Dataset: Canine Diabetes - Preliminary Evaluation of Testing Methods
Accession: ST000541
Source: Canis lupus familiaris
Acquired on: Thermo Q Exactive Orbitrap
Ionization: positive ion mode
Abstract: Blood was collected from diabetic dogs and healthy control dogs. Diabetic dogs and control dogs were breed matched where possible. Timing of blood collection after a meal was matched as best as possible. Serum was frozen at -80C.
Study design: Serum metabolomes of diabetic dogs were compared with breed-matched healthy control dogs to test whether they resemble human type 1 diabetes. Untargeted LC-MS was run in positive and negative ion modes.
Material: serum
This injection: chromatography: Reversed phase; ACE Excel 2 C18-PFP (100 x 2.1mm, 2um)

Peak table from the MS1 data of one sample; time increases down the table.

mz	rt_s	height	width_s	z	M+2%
82.0221	456	4.5e5	1	-	-
170.0810	456	1.9e5	1	-	-
83.5168	456	1.6e5	1	-	-
261.1220	457	8.8e5	1	1	-
79.0178	457	7.9e5	3	-	-
84.0636	457	7.6e5	4	-	-
113.0352	457	3.9e5	1	-	-
264.1411	457	2.1e5	1	-	-
230.0972	457	9.4e5	2	-	-
168.0158	457	4.0e5	211	-	-
431.1683	457	2.1e5	2	-	-
89.0378	457	1.9e5	2	-	-
205.4046	457	7.6e5	1	-	-
77.0380	457	3.7e5	1	-	-
305.0204	457	3.2e5	2	-	-
170.0601	457	8.7e5	2	-	-
221.0923	457	8.6e5	2	-	-
115.0531	457	8.4e5	2	-	-
142.0649	457	5.1e5	1	-	-
162.1096	457	4.6e5	2	-	-
237.0861	457	3.9e5	2	-	-
158.0594	457	3.7e5	2	-	-
249.0598	457	3.5e5	2	-	-
219.0748	457	2.8e5	2	-	-
134.0928	457	2.7e5	2	-	-
360.2013	457	2.7e5	2	-	-
447.1323	458	5.5e5	2	1	-
203.0827	458	5.2e5	2	-	-
346.1538	458	3.3e5	2	-	-
143.0721	458	1.3e6	2	1	-
204.0901	458	6.3e5	2	-	-
157.0757	458	4.2e5	2	-	-
651.2226	458	3.2e5	1	-	-
632.2487	458	3.0e5	1	-	-
151.5440	458	6.6e5	3	-	-
224.0701	458	5.4e5	2	-	-
142.5390	458	5.3e5	3	-	-
77.0381	458	3.3e5	1	-	-
91.0537	458	1.8e5	2	-	-
281.1137	458	1.7e5	2	-	-
119.0895	458	2.3e5	2	-	-
181.0869	458	2.0e5	1	-	-
173.0704	458	2.2e5	3	-	-
70.0124	459	1.0e6	2	-	-
217.0959	459	9.0e5	2	1	-
243.0529	459	7.4e5	3	-	-
225.1513	459	2.0e5	2	-	-
314.0861	459	1.9e5	2	-	-
111.5406	459	8.1e5	4	-	-
79.0177	459	7.5e5	1	-	-
138.0546	459	7.3e5	2	-	-
82.5370	459	4.5e5	2	-	-
88.0232	459	2.8e5	8	-	-
162.1109	459	1.7e5	1	-	-
108.5362	459	2.1e5	4	-	-
120.0442	459	5.1e5	2	-	-
100.0328	459	4.1e5	26	-	-
77.9985	459	1.7e5	2	-	-
173.0298	460	5.2e5	112	-	-
215.1247	460	3.6e5	5	1	-
249.0893	460	1.7e5	2	-	-
265.1542	460	1.8e5	2	1	-
97.9913	461	5.3e5	205	-	-
83.5168	461	1.9e5	2	-	-
124.0755	461	2.9e5	2	-	-
70.0125	461	1.2e6	141	-	-
82.5371	461	4.9e5	39	-	-
91.5237	461	1.8e5	20	-	-
226.1044	461	2.7e5	2	1	-
89.5066	462	1.2e6	8	-	-
264.1416	462	2.4e5	2	-	-
145.0349	462	1.3e6	205	-	-
388.2531	462	8.1e5	2	1	-
82.0221	462	4.9e5	4	-	-
185.1280	462	3.8e5	2	1	-
393.2084	462	2.2e5	2	1	-
77.9985	462	1.8e5	5	-	-
152.5336	463	2.1e5	2	-	-
243.1822	463	4.6e5	5	2	-
102.0080	463	1.9e5	3	-	-
88.0756	463	2.4e5	7	-	-
83.5168	463	2.0e5	3	-	-
235.1104	463	2.6e5	2	1	-
296.1484	464	4.0e5	2	1	-
79.0178	464	4.5e5	3	-	-
98.9842	464	2.4e5	140	-	-
174.1121	464	1.0e6	2	1	-
251.1019	464	4.6e5	2	1	-
186.9559	464	2.0e5	73	-	-
111.1166	464	2.2e5	2	-	-
77.9985	465	1.7e5	2	-	-
82.0221	466	5.1e5	2	-	-
226.1044	466	1.9e5	2	-	-
100.0289	466	3.1e5	105	-	-
99.0138	466	2.9e5	17	-	-
88.0757	467	2.4e5	4	-	-
83.5169	467	2.0e5	4	-	-
77.9985	467	1.7e5	2	-	-
287.1601	468	3.2e5	2	2	-
158.0961	468	6.6e5	3	1	-
